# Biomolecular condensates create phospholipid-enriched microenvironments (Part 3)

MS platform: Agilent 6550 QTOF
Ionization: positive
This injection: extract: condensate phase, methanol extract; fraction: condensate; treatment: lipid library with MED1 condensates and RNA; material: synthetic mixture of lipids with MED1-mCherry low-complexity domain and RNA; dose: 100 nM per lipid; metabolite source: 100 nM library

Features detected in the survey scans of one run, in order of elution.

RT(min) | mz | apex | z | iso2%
2.48 | 736.519 | 1.1e4 | - | -
2.48 | 287.219 | 1.1e4 | - | -
2.48 | 813.507 | 1.1e4 | - | -
2.48 | 342.334 | 1.1e4 | - | -
2.48 | 280.263 | 1.0e4 | - | -
2.48 | 683.525 | 8.5e3 | - | -
2.48 | 344.227 | 8.3e3 | - | -
2.48 | 265.256 | 8.2e3 | - | -
2.48 | 370.365 | 8.1e3 | - | -
2.48 | 787.490 | 8.1e3 | - | -
2.48 | 771.571 | 8.0e3 | - | -
2.48 | 507.148 | 7.6e3 | - | -
2.48 | 340.088 | 6.3e3 | - | -
2.49 | 563.504 | 4.7e4 | 1 | -
2.49 | 589.519 | 3.8e4 | 1 | -
2.49 | 276.232 | 2.8e4 | - | -
2.49 | 948.719 | 2.8e4 | 1 | -
2.49 | 747.519 | 2.8e4 | 1 | -
2.49 | 419.256 | 2.2e4 | - | -
2.49 | 778.560 | 2.0e4 | 1 | -
2.49 | 222.186 | 1.9e4 | - | -
2.49 | 282.279 | 1.6e4 | - | -
2.49 | 530.224 | 1.4e4 | - | -
2.49 | 771.515 | 1.3e4 | - | -
2.49 | 735.518 | 1.3e4 | - | -
2.49 | 298.276 | 1.3e4 | - | -
2.49 | 468.441 | 1.2e4 | - | -
2.49 | 270.218 | 1.1e4 | - | -
2.49 | 191.104 | 1.1e4 | - | -
2.49 | 543.146 | 9.7e3 | - | -
2.49 | 256.198 | 9.1e3 | - | -
2.49 | 248.166 | 8.8e3 | - | -
2.49 | 617.551 | 8.2e3 | - | -
2.49 | 521.455 | 7.8e3 | - | -
2.49 | 569.436 | 7.4e3 | - | -
2.49 | 806.591 | 6.6e3 | - | -
2.51 | 316.321 | 4.6e4 | - | -
2.51 | 262.214 | 3.9e4 | - | -
2.51 | 264.196 | 3.5e4 | - | -
2.51 | 163.075 | 3.1e4 | - | -
